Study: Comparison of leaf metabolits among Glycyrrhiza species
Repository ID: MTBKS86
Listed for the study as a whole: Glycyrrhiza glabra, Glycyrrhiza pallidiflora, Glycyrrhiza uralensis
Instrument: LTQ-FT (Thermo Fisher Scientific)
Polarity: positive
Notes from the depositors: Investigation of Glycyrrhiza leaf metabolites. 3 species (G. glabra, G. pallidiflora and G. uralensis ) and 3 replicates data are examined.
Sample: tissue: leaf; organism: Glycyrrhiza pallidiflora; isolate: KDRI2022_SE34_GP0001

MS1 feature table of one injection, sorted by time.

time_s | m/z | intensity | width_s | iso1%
2366 | 1057.560 | 2.0e4 | 11 | 50
2366 | 981.440 | 1.9e4 | 9 | -
2369 | 1091.542 | 9.5e4 | 10 | 58
2369 | 549.394 | 9.3e4 | 10 | 31
2369 | 1052.050 | 7.3e4 | 10 | -
2369 | 567.405 | 5.5e4 | 10 | -
2369 | 1051.475 | 5.3e4 | 10 | 68
2369 | 905.491 | 4.7e4 | 10 | 46
2369 | 923.445 | 4.1e4 | 12 | 50
2369 | 1052.526 | 3.9e4 | 10 | -
2369 | 1086.509 | 3.6e4 | 10 | 69
2369 | 945.483 | 3.4e4 | 12 | 68
2369 | 743.424 | 3.0e4 | 10 | -
2369 | 743.401 | 2.8e4 | 10 | -
2369 | 595.283 | 2.0e4 | 14 | 100
2369 | 889.496 | 1.9e4 | 10 | -
2369 | 1091.464 | 1.9e4 | 10 | 51
2372 | 308.002 | 5.7e4 | 20 | -
2376 | 1073.555 | 5.1e4 | 15 | 58
2376 | 797.434 | 4.1e4 | 9 | -
2376 | 1085.555 | 2.4e4 | 17 | -
2379 | 1045.532 | 9.4e4 | 14 | 62
2379 | 380.032 | 5.8e4 | 15 | -
2379 | 941.453 | 3.8e4 | 12 | 43
2379 | 963.495 | 2.3e4 | 12 | -
2379 | 925.517 | 1.8e4 | 22 | -
2382 | 562.770 | 6.0e4 | 17 | 55
2382 | 522.780 | 4.1e4 | 14 | 53
2382 | 377.042 | 4.1e4 | 18 | 16
2382 | 522.761 | 3.1e4 | 14 | 58
2382 | 1009.503 | 2.5e4 | 14 | -
2382 | 1067.513 | 2.3e4 | 14 | 62
2384 | 1067.542 | 9.9e4 | 20 | 55
2387 | 502.265 | 7.7e4 | 16 | 20
2387 | 939.438 | 6.2e4 | 14 | 48
2387 | 939.474 | 6.1e4 | 11 | 49
2387 | 507.220 | 4.7e4 | 14 | -
2387 | 810.400 | 4.2e4 | 99 | -
2387 | 610.260 | 2.5e4 | 169 | -
2390 | 485.238 | 4.2e4 | 14 | -
2390 | 567.278 | 3.0e4 | 11 | -
2390 | 962.482 | 2.8e4 | 14 | 36
2390 | 562.322 | 2.1e4 | 14 | -
2390 | 921.429 | 1.9e4 | 11 | -
2392 | 308.001 | 7.2e4 | 28 | 13
2392 | 380.032 | 6.8e4 | 14 | 28
2392 | 377.042 | 4.6e4 | 16 | -
2395 | 645.364 | 5.3e4 | 11 | 47
2395 | 663.345 | 4.9e4 | 11 | -
2395 | 311.995 | 1.9e4 | 37 | -
2398 | 471.748 | 9.5e4 | 19 | 50
2398 | 511.754 | 7.1e4 | 19 | 55
2398 | 471.759 | 6.1e4 | 19 | 45
2398 | 471.764 | 5.0e4 | 19 | 55
2398 | 963.003 | 4.3e4 | 14 | -
2398 | 472.261 | 3.5e4 | 19 | -
2398 | 635.416 | 2.9e4 | 14 | -
2398 | 471.738 | 2.6e4 | 19 | -
2398 | 314.502 | 2.5e4 | 16 | -
2398 | 797.470 | 2.1e4 | 16 | -
2398 | 593.294 | 2.1e4 | 16 | 27
2398 | 1027.481 | 2.0e4 | 19 | 48
2400 | 965.487 | 6.3e4 | 19 | 48
2400 | 308.002 | 5.7e4 | 19 | 16
2400 | 909.441 | 4.3e4 | 14 | 60
2400 | 675.237 | 3.2e4 | 14 | 33
2400 | 943.580 | 2.9e4 | 16 | 42
2400 | 471.771 | 2.4e4 | 19 | 62
2400 | 588.338 | 2.0e4 | 24 | -
2406 | 965.449 | 6.4e4 | 19 | 51
2406 | 379.039 | 3.4e4 | 13 | -
2406 | 317.059 | 2.6e4 | 11 | -
2406 | 945.563 | 1.9e4 | 19 | -
2409 | 622.380 | 3.1e4 | 17 | -
2411 | 1045.488 | 2.1e4 | 17 | -
2411 | 627.336 | 2.1e4 | 16 | -
2414 | 309.999 | 4.0e4 | 12 | -
2414 | 595.309 | 2.4e4 | 18 | -
2414 | 540.947 | 1.9e4 | 24 | -
2414 | 495.165 | 1.9e4 | 8 | -
2416 | 548.343 | 7.6e4 | 9 | 30
2416 | 941.512 | 4.6e4 | 11 | 53
2416 | 1123.596 | 2.5e4 | 75 | -
2416 | 553.278 | 2.1e4 | 8 | -
2418 | 380.032 | 7.3e4 | 34 | -
2418 | 479.134 | 2.4e4 | 6 | -
2418 | 605.354 | 1.8e4 | 9 | -
2419 | 387.097 | 3.1e4 | 11 | 17
2419 | 387.103 | 2.4e4 | 7 | -
2422 | 1015.548 | 6.0e4 | 9 | 61
2422 | 555.317 | 2.9e4 | 18 | -
2422 | 590.354 | 2.6e4 | 20 | -
2422 | 1021.539 | 2.0e4 | 9 | -
2422 | 1046.590 | 1.8e4 | 13 | 55
2423 | 810.901 | 3.4e4 | 75 | 59
2423 | 1037.530 | 2.1e4 | 9 | 43
2425 | 810.373 | 3.7e4 | 177 | 86
2425 | 610.275 | 1.9e4 | 72 | -
2428 | 1085.555 | 3.0e4 | 29 | -
2430 | 1069.560 | 6.1e4 | 13 | 61
2430 | 385.091 | 2.4e4 | 8 | -
2432 | 811.419 | 6.5e4 | 204 | -
2432 | 479.134 | 6.2e4 | 10 | 28
2432 | 927.496 | 3.1e4 | 8 | 50
2433 | 425.196 | 5.4e4 | 13 | 34
2433 | 609.256 | 5.1e4 | 265 | -
2433 | 378.025 | 4.1e4 | 197 | -
2433 | 469.354 | 3.6e4 | 26 | 40
2433 | 609.272 | 3.6e4 | 263 | -
2433 | 811.921 | 2.3e4 | 134 | -
2435 | 257.081 | 2.3e4 | 7 | -
2435 | 447.178 | 2.0e4 | 9 | -
2436 | 380.032 | 6.7e4 | 25 | -
2436 | 1125.686 | 4.6e4 | 69 | -
2436 | 540.613 | 2.9e4 | 72 | -
2438 | 549.394 | 5.8e4 | 13 | 38
2438 | 921.484 | 3.8e4 | 13 | 54
2438 | 940.527 | 2.0e4 | 12 | -
2440 | 529.301 | 6.1e4 | 16 | 32
2440 | 899.448 | 5.4e4 | 13 | 40
2440 | 899.482 | 5.1e4 | 13 | 47
2440 | 743.437 | 4.2e4 | 11 | 34
2440 | 511.290 | 4.1e4 | 11 | 29
2440 | 905.471 | 4.0e4 | 11 | 47
2440 | 945.483 | 3.8e4 | 11 | 50
2440 | 564.317 | 3.3e4 | 11 | 30
2440 | 905.438 | 3.0e4 | 13 | 52
2440 | 569.272 | 2.9e4 | 11 | -
2440 | 567.405 | 2.5e4 | 13 | 39
2443 | 309.998 | 6.1e4 | 55 | -
2443 | 1061.554 | 3.8e4 | 16 | 46
2443 | 1124.600 | 2.0e4 | 72 | -
2443 | 779.458 | 1.9e4 | 21 | -
2445 | 913.496 | 6.0e4 | 9 | 46
2445 | 913.462 | 5.4e4 | 12 | 43
2445 | 935.499 | 4.2e4 | 9 | -
2445 | 236.184 | 2.0e4 | 54 | -
2447 | 930.544 | 2.6e4 | 9 | -
2449 | 551.283 | 8.9e4 | 9 | -
2449 | 273.112 | 8.8e4 | 7 | -
2449 | 687.372 | 2.8e4 | 11 | -
2449 | 682.417 | 2.7e4 | 9 | -
2449 | 273.107 | 2.6e4 | 9 | -
2449 | 647.380 | 2.5e4 | 9 | -
2449 | 546.328 | 2.2e4 | 11 | -
2449 | 927.532 | 2.0e4 | 13 | 64
2452 | 944.559 | 7.3e4 | 13 | 53
2452 | 941.453 | 6.3e4 | 17 | 44
2452 | 963.494 | 3.5e4 | 17 | 60
2452 | 949.515 | 3.1e4 | 16 | 55
2452 | 665.360 | 2.5e4 | 11 | 31
2452 | 510.746 | 2.1e4 | 16 | -
2454 | 941.490 | 3.5e4 | 20 | 54
2456 | 1089.526 | 6.4e4 | 13 | 61
2456 | 1067.544 | 5.9e4 | 13 | 55
2456 | 957.507 | 5.7e4 | 10 | 60
2456 | 583.400 | 5.3e4 | 13 | 35
2456 | 741.422 | 3.5e4 | 13 | 65
2456 | 1068.044 | 2.4e4 | 8 | 137
2456 | 1084.494 | 2.0e4 | 13 | 69
2458 | 469.354 | 3.8e4 | 17 | -
2458 | 441.191 | 1.8e4 | 13 | -
2460 | 1117.580 | 5.4e4 | 13 | 60
2462 | 793.436 | 3.5e4 | 17 | 58
2462 | 788.481 | 2.9e4 | 18 | 62
2462 | 680.386 | 2.2e4 | 9 | -
2464 | 899.501 | 4.5e4 | 9 | 48
2464 | 1086.556 | 2.3e4 | 15 | -
2467 | 593.267 | 1.8e4 | 35 | -
2469 | 269.081 | 5.7e4 | 9 | -
2469 | 379.039 | 3.1e4 | 43 | 16
2476 | 1070.035 | 8.4e4 | 15 | 28
2476 | 1069.986 | 8.3e4 | 12 | 28
2476 | 761.448 | 5.8e4 | 17 | 28
2476 | 377.042 | 4.7e4 | 22 | -
2476 | 743.438 | 3.4e4 | 15 | 51
2476 | 907.506 | 2.4e4 | 15 | -
2476 | 535.011 | 2.4e4 | 12 | -
2476 | 1426.074 | 2.3e4 | 15 | -
2482 | 308.001 | 7.4e4 | 30 | -
2484 | 380.032 | 8.4e4 | 36 | -
2484 | 534.790 | 6.8e4 | 26 | 57
2484 | 356.516 | 4.2e4 | 20 | 54
2484 | 356.524 | 2.6e4 | 14 | -
2484 | 1069.349 | 2.6e4 | 14 | 118
2487 | 356.511 | 8.5e4 | 26 | 49
2487 | 535.276 | 8.2e4 | 28 | -
2487 | 574.770 | 5.7e4 | 31 | 61
2487 | 534.746 | 5.6e4 | 17 | 75
2487 | 534.768 | 4.5e4 | 14 | 46
2487 | 356.515 | 4.3e4 | 23 | 52
2487 | 534.753 | 3.7e4 | 14 | 76
2487 | 923.445 | 3.4e4 | 23 | -
2487 | 356.528 | 3.2e4 | 23 | 71
2487 | 534.798 | 2.8e4 | 17 | 65
2487 | 267.381 | 2.5e4 | 26 | -
2487 | 923.479 | 2.4e4 | 8 | -
2487 | 267.384 | 2.1e4 | 20 | -
2487 | 267.382 | 1.9e4 | 20 | -
2490 | 309.998 | 5.4e4 | 65 | -
